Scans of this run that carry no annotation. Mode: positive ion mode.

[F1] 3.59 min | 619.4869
faint, ≤ 8 %: 88.1119
moderate, 8–33 %: 339.2503 184.0726
intense, > 33 %: 619.4891

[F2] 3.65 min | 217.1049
faint, ≤ 8 %: 200.1406 173.0801 115.9553 54.9909
moderate, 8–33 %: 157.0155 155.0712 98.9762
intense, > 33 %: 217.1038

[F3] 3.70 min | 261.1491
faint, ≤ 8 %: 218.1735 201.0621 201.0227 200.9722 177.0417 160.0001 140.9642 116.9860
moderate, 8–33 %: 160.0344 159.0324 158.9951 141.0033 139.9998 99.9785
intense, > 33 %: 98.9750

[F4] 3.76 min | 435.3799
faint, ≤ 8 %: 417.4152 417.3784
intense, > 33 %: 435.3818

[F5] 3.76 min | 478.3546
moderate, 8–33 %: 478.3560 88.0757
intense, > 33 %: 88.1123

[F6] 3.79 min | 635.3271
faint, ≤ 8 %: 617.4635 603.4860 575.8501 417.1552 361.1000 335.1785 279.1150 271.2029 250.1756 241.1948 223.0518 219.1719 163.1094
moderate, 8–33 %: 579.2646 523.2012 467.1343
intense, > 33 %: 635.3258

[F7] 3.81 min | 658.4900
faint, ≤ 8 %: 641.4017 598.4245 597.4167 459.2561 133.0629
moderate, 8–33 %: 177.0895
intense, > 33 %: 658.4890

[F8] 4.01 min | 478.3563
moderate, 8–33 %: 478.3549 88.0757
intense, > 33 %: 88.1124

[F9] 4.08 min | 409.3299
faint, ≤ 8 %: 392.3463 391.3677 391.3546 377.3430 373.3450 373.3137 367.2535 280.1593 196.1255 195.1193 168.0359 150.0268 149.0214 135.1140 123.1213 69.0702
moderate, 8–33 %: 392.2917
intense, > 33 %: 409.3282

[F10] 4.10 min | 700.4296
faint, ≤ 8 %: 659.2855 640.4340 602.5214 482.2829 482.2617 264.0917 219.1764 119.0827
intense, > 33 %: 700.4315

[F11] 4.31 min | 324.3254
faint, ≤ 8 %: 307.2137 307.1812 280.1617 264.9404 263.9824 205.0842 86.0958
moderate, 8–33 %: 279.1577 149.0220
intense, > 33 %: 324.3252

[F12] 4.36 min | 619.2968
faint, ≤ 8 %: 601.7526 563.2370 560.3188 533.2245 509.2689 361.1545 339.2529 337.2358 321.2386 250.1756 249.0429 184.0720 117.0074 104.1048
moderate, 8–33 %: 589.2887
intense, > 33 %: 619.2958

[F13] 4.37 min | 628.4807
faint, ≤ 8 %: 611.4822 485.3512 485.3419 415.2365 146.9804 133.0849 133.0668 104.1082
moderate, 8–33 %: 611.4297
intense, > 33 %: 628.4794 569.3577 177.0903

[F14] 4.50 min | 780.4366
faint, ≤ 8 %: 778.0400 718.7922 718.7571 636.4443 575.5013 562.2581 513.4784 512.4418 478.3282 219.1773 184.0718 146.9809 86.0966
moderate, 8–33 %: 721.4809 695.5126 597.4828
intense, > 33 %: 780.4371

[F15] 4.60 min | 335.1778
faint, ≤ 8 %: 275.2718 249.1652 241.1550 175.0277 159.0789
moderate, 8–33 %: 317.3174 283.1403 279.1156 277.1400 275.0178 269.1862 243.1683 223.0494 213.1625 149.0194 57.0750
intense, > 33 %: 335.1745 271.2025

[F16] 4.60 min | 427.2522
faint, ≤ 8 %: 410.4031 329.1449 279.0868 277.0756 265.0751 261.0767 210.9901 196.9738 185.1130 180.9797
moderate, 8–33 %: 247.0620 194.9935 179.0000 164.9844
intense, > 33 %: 427.2495

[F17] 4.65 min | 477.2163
faint, ≤ 8 %: 435.1667 213.1610 159.0795
moderate, 8–33 %: 305.0335 279.1136 271.2048 223.0514 215.1423
intense, > 33 %: 417.1591 361.0961 335.1760

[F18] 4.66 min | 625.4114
faint, ≤ 8 %: 569.2701 568.2587 513.1951 512.1950 335.1785 271.2056 243.1735 215.1428
moderate, 8–33 %: 453.1194 397.0643 279.1132 223.0518 119.0844
intense, > 33 %: 625.4102 565.2477 509.1846

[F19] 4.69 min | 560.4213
faint, ≤ 8 %: 543.3802 525.8907 525.4070 478.1170 397.3024 361.1977 323.2522 313.2697 248.2476 131.0825
moderate, 8–33 %: 417.2590
intense, > 33 %: 560.4227 397.2925 88.1126

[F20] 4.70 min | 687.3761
faint, ≤ 8 %: 687.3713
moderate, 8–33 %: 646.2992
intense, > 33 %: 645.3279 627.3173

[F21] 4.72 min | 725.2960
faint, ≤ 8 %: 624.3179
moderate, 8–33 %: 684.2357
intense, > 33 %: 725.2946 643.2922

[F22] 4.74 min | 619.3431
faint, ≤ 8 %: 601.4764 519.3563 517.8008 271.2141 184.0717 161.1301
moderate, 8–33 %: 601.5318 525.8926 453.1355 453.1219 335.1798 279.1111 271.2042 187.1124
intense, > 33 %: 565.2498 509.1917 377.1007 223.0537

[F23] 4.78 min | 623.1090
moderate, 8–33 %: 566.2529 509.1865 455.1297 454.1267 435.1610 434.1586 337.1838 336.1809 335.1776 281.1208 280.1182 279.1146 272.2087 224.0553 223.0518
intense, > 33 %: 567.2557 511.1929 510.1900

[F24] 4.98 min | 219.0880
faint, ≤ 8 %: 177.0428
moderate, 8–33 %: 203.1424 159.0318
intense, > 33 %: 98.9755

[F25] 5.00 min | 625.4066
faint, ≤ 8 %: 437.2161 335.1738 243.1701 223.0503 135.0790 119.0868 119.0495 117.0072
moderate, 8–33 %: 565.2429 105.0710
intense, > 33 %: 625.4140

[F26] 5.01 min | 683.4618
faint, ≤ 8 %: 510.1877 265.2712
moderate, 8–33 %: 643.2941 624.4402 622.3120 567.2528 566.2570 511.1893 509.1825 500.4478 59.0629
intense, > 33 %: 683.4557 623.3132

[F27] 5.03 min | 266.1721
faint, ≤ 8 %: 224.1425 121.0263
moderate, 8–33 %: 249.1776
intense, > 33 %: 266.1718 150.0260 149.0228

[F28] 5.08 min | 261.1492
faint, ≤ 8 %: 201.0629 200.9692 160.0001
moderate, 8–33 %: 159.0334 158.9965 140.9627 139.9988 99.9830
intense, > 33 %: 261.1522 160.0335 141.0044 98.9763

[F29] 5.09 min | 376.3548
faint, ≤ 8 %: 359.3182 335.0306 261.0450 257.1683 98.9776 88.1117
moderate, 8–33 %: 274.9720
intense, > 33 %: 376.3561 256.9634

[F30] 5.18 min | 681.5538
faint, ≤ 8 %: 621.3127 565.2457 509.1862 492.4767 468.4745
moderate, 8–33 %: 498.4855
intense, > 33 %: 681.5511 622.4774

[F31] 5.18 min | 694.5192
faint, ≤ 8 %: 692.2839 665.4833 664.9807 655.4225 654.4155 635.9496 628.3978 624.4006 493.4799 475.4719 449.2853 448.7797 419.7601 419.2445 280.2631
moderate, 8–33 %: 492.4761 474.4663
intense, > 33 %: 694.5177

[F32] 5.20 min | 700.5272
faint, ≤ 8 %: 640.4589 516.4674 515.4610 184.0719 146.9815
moderate, 8–33 %: 641.4607 517.4698
intense, > 33 %: 700.5359

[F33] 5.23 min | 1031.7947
faint, ≤ 8 %: 1028.9573 1028.4517 838.4973 837.4847 786.0551 697.5235 695.0206 689.5727 664.9799 638.4526 492.4753 474.4680
moderate, 8–33 %: 694.5170
intense, > 33 %: 1031.7881

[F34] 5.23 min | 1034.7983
faint, ≤ 8 %: 514.4611
moderate, 8–33 %: 698.5302 638.4523
intense, > 33 %: 1034.7943 697.5261

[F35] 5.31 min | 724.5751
moderate, 8–33 %: 664.4689 540.4750
intense, > 33 %: 665.4728 541.4793

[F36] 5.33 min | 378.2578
faint, ≤ 8 %: 297.0109 275.9751 215.1246 156.1356 86.0941 55.0564
moderate, 8–33 %: 274.9737 257.9648 83.0878
intense, > 33 %: 100.1117

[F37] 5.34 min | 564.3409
faint, ≤ 8 %: 547.3942 529.3727 413.3260 203.1429
moderate, 8–33 %: 260.1641
intense, > 33 %: 564.3464 346.1767 219.1739

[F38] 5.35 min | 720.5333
faint, ≤ 8 %: 718.7134 718.1995 691.5007 690.9971 680.4393 654.4163 621.3458 519.4952 501.4852 461.7929 346.0130 280.2623 262.2521 185.0742 184.0721
moderate, 8–33 %: 518.4951 500.4829
intense, > 33 %: 720.5352

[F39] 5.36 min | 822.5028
faint, ≤ 8 %: 819.9671 819.9114 804.5521 766.4400 763.4980 724.5482 723.5505 719.4190 664.4639 586.3261 386.1693 370.1697 305.0324 219.1733
moderate, 8–33 %: 184.0721
intense, > 33 %: 822.5084

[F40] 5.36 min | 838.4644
moderate, 8–33 %: 723.5513 653.5444 104.1069
intense, > 33 %: 780.5398 779.4669 778.4919 184.0732

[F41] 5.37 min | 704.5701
faint, ≤ 8 %: 187.0813
moderate, 8–33 %: 186.0770 185.0757 184.0722
intense, > 33 %: 704.5704

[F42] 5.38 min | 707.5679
faint, ≤ 8 %: 518.4924 500.4797 494.4934
moderate, 8–33 %: 648.4951 524.5007
intense, > 33 %: 707.5690

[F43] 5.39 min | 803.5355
faint, ≤ 8 %: 799.5389 786.5069 744.4698 724.5463 723.5453 664.4731 620.4693 568.3372 350.1732
moderate, 8–33 %: 413.2664
intense, > 33 %: 803.5317 184.0726

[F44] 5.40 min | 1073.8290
faint, ≤ 8 %: 665.4711 540.4772
moderate, 8–33 %: 724.5494 664.4686
intense, > 33 %: 1073.8197 723.5422

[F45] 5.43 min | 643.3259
faint, ≤ 8 %: 641.2678 641.2131 500.4865 429.3755
intense, > 33 %: 643.3290

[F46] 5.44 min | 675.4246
intense, > 33 %: 675.4260 184.0731

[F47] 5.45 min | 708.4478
faint, ≤ 8 %: 678.9979 567.4406 518.4936 501.4879 495.4940 494.4957
moderate, 8–33 %: 648.4943 621.3503 524.5021 184.0732 88.1125
intense, > 33 %: 708.4576 649.5004 525.5070

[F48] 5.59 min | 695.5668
faint, ≤ 8 %: 506.4952 488.4811 482.4945
moderate, 8–33 %: 636.4937 512.5002
intense, > 33 %: 695.5672

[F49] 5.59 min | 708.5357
faint, ≤ 8 %: 679.5004 668.4376 649.5011 636.5046 594.7508 525.5046 512.5106 489.4817 456.2912 455.7875 280.2648 250.2543 184.0740 88.1117
moderate, 8–33 %: 678.9973 506.4987 488.4842
intense, > 33 %: 708.5370

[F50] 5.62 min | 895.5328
faint, ≤ 8 %: 835.4936 712.5536 635.4963 219.1733
moderate, 8–33 %: 804.5582 283.0192 185.0758
intense, > 33 %: 895.5320 184.0720

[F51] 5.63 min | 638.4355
faint, ≤ 8 %: 453.1220 335.1757 223.0511
moderate, 8–33 %: 565.2488 509.1862 88.1126
intense, > 33 %: 638.4340 621.3118

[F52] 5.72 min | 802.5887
moderate, 8–33 %: 785.5324 743.4655 619.4719
intense, > 33 %: 220.1780 219.1750

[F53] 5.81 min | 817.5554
faint, ≤ 8 %: 800.5192 759.5668 730.5425 725.5698 698.4269 688.4018 235.1679 203.1440
moderate, 8–33 %: 744.4632 184.0717 179.1059
intense, > 33 %: 817.5493 219.1738

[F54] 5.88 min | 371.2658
faint, ≤ 8 %: 266.1463 241.1887 240.0284 222.0189 180.9579 147.0657 129.0755 129.0529 118.9187 111.0448 86.0940
moderate, 8–33 %: 362.7620 362.2589 355.0762 265.2722 264.2718
intense, > 33 %: 371.2641 162.9465

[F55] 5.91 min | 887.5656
faint, ≤ 8 %: 583.3248
moderate, 8–33 %: 703.5698 341.3054 184.0729
intense, > 33 %: 887.5684 704.5809 627.5352

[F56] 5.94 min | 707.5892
faint, ≤ 8 %: 689.5762 187.0799
moderate, 8–33 %: 186.0767 185.0757 184.0725
intense, > 33 %: 707.5872

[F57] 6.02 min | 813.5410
faint, ≤ 8 %: 810.9253 806.5668 798.5580 754.4918 728.5213 673.4236 630.5110 628.5381 627.5420 623.4944 599.5038 526.3303 524.3135 504.3442 503.3304 502.3279
moderate, 8–33 %: 184.0730
intense, > 33 %: 813.5455

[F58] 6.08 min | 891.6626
faint, ≤ 8 %: 833.5895 820.5572 806.5779 806.5515 778.5372 747.4764 708.5474 631.5695 631.5496 630.5521 623.4949 198.0879 184.0724 86.0979
moderate, 8–33 %: 820.5875
intense, > 33 %: 891.6628

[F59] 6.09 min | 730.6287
faint, ≤ 8 %: 712.5833
moderate, 8–33 %: 185.0758
intense, > 33 %: 184.0730

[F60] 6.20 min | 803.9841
faint, ≤ 8 %: 783.5752 185.0769 86.0976
moderate, 8–33 %: 599.5031 146.9815
intense, > 33 %: 745.4774 621.4849 184.0724

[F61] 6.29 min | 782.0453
faint, ≤ 8 %: 496.3397 184.9569
moderate, 8–33 %: 780.0530 124.9999
intense, > 33 %: 184.0726

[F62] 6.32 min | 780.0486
faint, ≤ 8 %: 778.0226 759.5716
moderate, 8–33 %: 575.5037 184.0724 146.9812
intense, > 33 %: 721.4788 597.4865

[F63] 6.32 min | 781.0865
faint, ≤ 8 %: 779.0443 758.5709
moderate, 8–33 %: 721.4798 597.4861 576.5061 575.5065 146.9811
intense, > 33 %: 722.4823 598.4897 184.0727

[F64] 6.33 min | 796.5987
moderate, 8–33 %: 737.4522 198.0877
intense, > 33 %: 184.0719

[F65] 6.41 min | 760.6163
faint, ≤ 8 %: 758.1268 124.9995
moderate, 8–33 %: 186.0772
intense, > 33 %: 185.0755 184.0726

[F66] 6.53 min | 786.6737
faint, ≤ 8 %: 124.9993
moderate, 8–33 %: 784.0551 186.0772
intense, > 33 %: 185.0753 184.0726

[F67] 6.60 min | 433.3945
faint, ≤ 8 %: 138.0984 137.0948 69.0710
moderate, 8–33 %: 167.0959 165.0900
intense, > 33 %: 433.3956 166.0935

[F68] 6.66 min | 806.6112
faint, ≤ 8 %: 803.9745
moderate, 8–33 %: 601.5212 146.9816
intense, > 33 %: 747.4958 623.5027 184.0733

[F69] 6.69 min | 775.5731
faint, ≤ 8 %: 757.5372 634.5270 509.2842 186.0768 185.0756
moderate, 8–33 %: 391.2799 390.2766 386.2773 385.2737 184.0725
intense, > 33 %: 775.5661

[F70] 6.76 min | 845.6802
faint, ≤ 8 %: 842.9499 822.6155 774.6035 762.5988 761.5883 758.5729 198.0880 185.0753 86.0960
moderate, 8–33 %: 184.0733
intense, > 33 %: 845.6760

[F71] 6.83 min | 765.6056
faint, ≤ 8 %: 763.1415 706.4865 624.5407 579.5353 390.2739 361.2694 188.0812 187.0795 186.0771 185.0756
moderate, 8–33 %: 580.5379 184.0726
intense, > 33 %: 765.5995

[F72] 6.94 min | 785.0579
moderate, 8–33 %: 185.0760
intense, > 33 %: 184.0725

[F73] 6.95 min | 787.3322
faint, ≤ 8 %: 124.9998
moderate, 8–33 %: 785.0687 185.0746
intense, > 33 %: 184.0725

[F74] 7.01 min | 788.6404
faint, ≤ 8 %: 125.0001
moderate, 8–33 %: 786.0702 186.0780
intense, > 33 %: 185.0760 184.0733

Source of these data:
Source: Homo sapiens
Preparation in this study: Serum lipid extraction.
Sample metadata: clinical group: secondary progressive multiple sclerosis; material: serum; method: LC-QTOF positive mode
Project: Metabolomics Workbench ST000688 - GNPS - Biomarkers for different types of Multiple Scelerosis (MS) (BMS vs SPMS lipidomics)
